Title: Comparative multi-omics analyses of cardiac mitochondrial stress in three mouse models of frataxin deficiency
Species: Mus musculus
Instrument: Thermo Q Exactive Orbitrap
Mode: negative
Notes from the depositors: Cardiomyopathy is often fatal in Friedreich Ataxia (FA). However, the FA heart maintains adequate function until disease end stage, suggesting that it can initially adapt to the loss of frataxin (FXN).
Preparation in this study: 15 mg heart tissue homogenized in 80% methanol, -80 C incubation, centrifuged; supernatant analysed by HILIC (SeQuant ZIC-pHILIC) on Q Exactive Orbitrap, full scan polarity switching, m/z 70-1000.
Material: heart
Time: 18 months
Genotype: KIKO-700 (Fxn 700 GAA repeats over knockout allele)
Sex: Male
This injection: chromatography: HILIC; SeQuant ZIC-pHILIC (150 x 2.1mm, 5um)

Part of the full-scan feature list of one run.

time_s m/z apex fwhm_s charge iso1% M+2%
757 158.925 1.7e5 13 - - -
759 96.969 3.4e7 5 1 0 1
759 194.946 3.4e7 15 1 0 2
759 292.923 9.2e6 16 1 1 2
759 390.900 1.3e6 18 - - -
759 512.822 9.8e5 16 1 6 5
759 414.845 7.4e5 16 - - -
759 488.877 4.3e5 16 - - -
759 586.854 2.1e5 16 - - -
759 116.985 2.1e5 14 - - -
761 119.035 2.5e6 296 - - -
761 88.004 1.1e6 22 - - -
761 122.025 2.6e5 14 - - -
761 156.991 1.6e5 18 - - -
761 334.879 1.6e5 32 - - -
762 128.035 4.6e6 293 - - -
762 194.953 1.5e5 14 - - -
764 96.973 1.6e5 12 - - -
766 412.882 7.5e5 32 - - -
766 510.859 2.1e5 30 - - -
766 610.798 2.0e5 22 - - -
767 259.022 2.6e5 22 - - -
767 356.999 1.6e5 23 - - -
769 130.087 3.2e5 24 - - -
770 89.024 4.2e6 10 - - -
770 88.040 4.0e5 29 - - -
771 135.945 1.7e5 27 - - -
775 196.895 7.7e5 21 - - -
775 314.905 6.2e5 43 - - -
775 135.030 2.7e5 21 - - -
778 89.024 4.1e6 15 - - -
779 122.025 2.5e5 25 - - -
781 216.928 3.7e5 45 - - -
781 103.004 2.2e5 16 - - -
781 207.014 1.8e5 20 - - -
787 109.004 2.2e6 244 - - -
790 89.024 4.1e6 9 - - -
790 115.004 2.7e6 7 - - -
790 88.004 1.1e6 20 - - -
790 116.035 6.2e5 299 - - -
790 87.009 4.4e5 31 - - -
790 112.999 3.5e5 33 1 5 -
790 122.025 2.7e5 6 - - -
790 126.020 1.4e5 411 - - -
791 133.009 3.3e5 12 - - -
791 133.018 3.2e5 9 1 17 -
791 133.021 1.4e5 13 - - -
792 132.973 1.5e5 12 - - -
794 230.991 2.7e5 17 - - -
794 252.973 2.0e5 13 - - -
795 133.014 5.0e7 17 1 0 1
795 134.017 2.3e6 17 1 1 1
795 275.022 8.4e5 13 1 8 2
795 130.087 3.1e5 264 - - -
795 308.992 1.7e5 13 - - -
795 274.025 1.5e5 13 - - -
796 88.040 3.6e5 267 - - -
796 168.991 1.6e5 22 - - -
798 101.024 4.0e5 8 - - -
798 460.027 1.4e5 16 - - -
799 362.051 1.2e6 14 1 11 2
800 115.004 3.5e6 14 1 5 1
800 155.002 2.8e5 83 - - -
800 71.014 2.2e5 22 - - -
802 89.024 3.9e6 8 - - -
802 122.025 2.7e5 20 - - -
803 565.047 7.1e5 14 1 17 5
808 259.022 7.4e5 17 1 7 2
808 356.999 2.9e5 15 1 6 -
809 96.969 2.2e6 36 - - -
813 89.024 3.8e6 13 - - -
815 112.986 1.2e6 301 1 2 -
815 124.007 1.0e6 5 - - -
819 178.972 2.8e5 120 - - -
820 207.014 1.3e6 20 1 7 -
824 112.052 1.4e6 87 - - -
825 135.030 3.0e6 25 1 4 -
827 152.986 2.1e5 18 - - -
828 89.024 3.8e6 12 - - -
829 88.004 1.0e6 13 - - -
831 611.144 1.6e6 13 1 24 9
831 305.069 1.5e6 13 2 27 -
831 633.126 2.0e5 16 1 23 10
831 282.029 1.7e5 16 - - -
832 89.024 3.3e6 5 - - -
836 191.020 4.2e5 63 1 7 -
848 122.025 2.7e5 29 - - -
851 332.030 7.2e5 17 2 20 -
852 665.068 3.6e5 17 1 21 9
857 271.057 2.1e5 15 - - -
859 289.068 8.2e5 13 1 11 2
864 89.024 3.6e6 35 - - -
864 155.002 2.6e5 20 - - -
865 205.035 1.7e5 22 - - -
868 387.035 2.3e5 7 - - -
869 194.936 2.6e5 19 - - -
869 371.538 1.5e5 16 2 26 -
872 96.960 2.2e6 9 - - -
872 88.004 1.0e6 74 - - -
872 174.937 1.7e5 19 - - -
873 89.024 3.5e6 5 - - -
873 155.002 2.7e5 8 - - -
873 98.956 1.6e5 16 - - -
875 194.927 3.9e6 12 1 0 9
875 302.966 3.1e5 13 1 8 5
876 96.960 2.2e6 7 - - -
876 336.016 7.7e5 16 1 7 4
876 216.909 3.7e5 16 - - -
877 204.999 5.1e5 23 - - -
877 232.010 1.7e5 19 1 9 -
879 122.025 2.8e5 35 - - -
883 155.002 2.3e5 8 - - -
883 138.971 2.1e5 14 - - -
891 155.002 2.4e5 5 - - -
895 89.024 3.4e6 35 - - -
895 122.025 2.8e5 14 - - -
902 173.009 6.1e5 18 1 7 -
903 75.009 6.9e5 142 - - -
905 101.024 4.8e5 87 - - -
906 191.020 5.5e6 27 1 7 2
909 122.025 2.8e5 5 - - -
910 155.002 2.4e5 8 - - -
911 112.052 1.1e6 5 - - -
914 88.004 1.0e6 29 - - -
914 122.025 2.7e5 5 - - -
915 101.024 4.6e5 16 - - -
918 112.052 1.2e6 12 - - -
918 230.530 4.4e5 18 2 17 -
920 462.067 3.0e5 18 1 16 -
924 122.025 2.8e5 10 - - -
930 89.024 3.3e6 50 - - -
930 112.052 1.1e6 95 - - -
930 122.025 2.9e5 12 - - -
940 122.025 3.0e5 15 - - -
944 155.002 2.7e5 52 1 20 -
948 145.098 1.1e6 23 1 6 -
956 122.025 2.7e5 5 - - -
959 129.019 5.1e5 128 - - -
974 122.025 2.9e5 37 - - -
977 155.002 2.6e5 11 - - -
978 255.107 1.5e5 24 1 9 -
979 173.104 1.2e6 24 1 7 -
983 88.004 9.8e5 50 - - -
990 155.002 2.6e5 33 - - -
997 89.024 3.3e6 32 - - -
997 88.004 9.7e5 38 - - -
997 112.999 3.2e5 260 - - -
997 195.906 1.7e5 76 - - -
1000 194.906 1.0e6 77 - - -
1009 89.024 3.1e6 5 - - -
1009 217.003 3.3e5 289 - - -
1013 122.025 3.0e5 16 - - -
1016 89.024 3.3e6 7 - - -
1023 114.020 2.6e5 257 - - -
1024 112.052 1.0e6 33 - - -
1026 122.025 3.1e5 16 - - -
1031 89.024 3.3e6 8 - - -
1031 134.895 8.5e5 72 - - -
1031 136.892 2.7e5 72 - - -
1032 116.928 1.3e6 78 - - -
1032 155.002 2.7e5 14 - - -
1035 117.929 1.6e5 76 - - -
1036 179.014 4.4e5 178 - - -
1039 124.040 2.3e5 420 1 8 -
1043 99.006 1.8e5 173 - - -
1045 221.025 5.0e5 206 1 7 30
1046 155.002 2.5e5 16 - - -
1046 142.020 1.4e5 65 - - -
1047 75.009 8.7e5 146 - - -
1047 101.024 5.2e5 107 - - -
1047 122.025 3.4e5 19 - - -
1049 89.024 3.5e6 14 - - -
1049 117.019 1.7e6 33 - - -
1049 88.004 1.0e6 14 - - -
1049 143.035 2.5e5 390 - - -
1049 137.024 2.3e5 254 - - -
1050 141.017 3.0e6 105 - - -
1050 87.009 4.7e5 262 - - -
1050 110.025 3.5e5 291 - - -
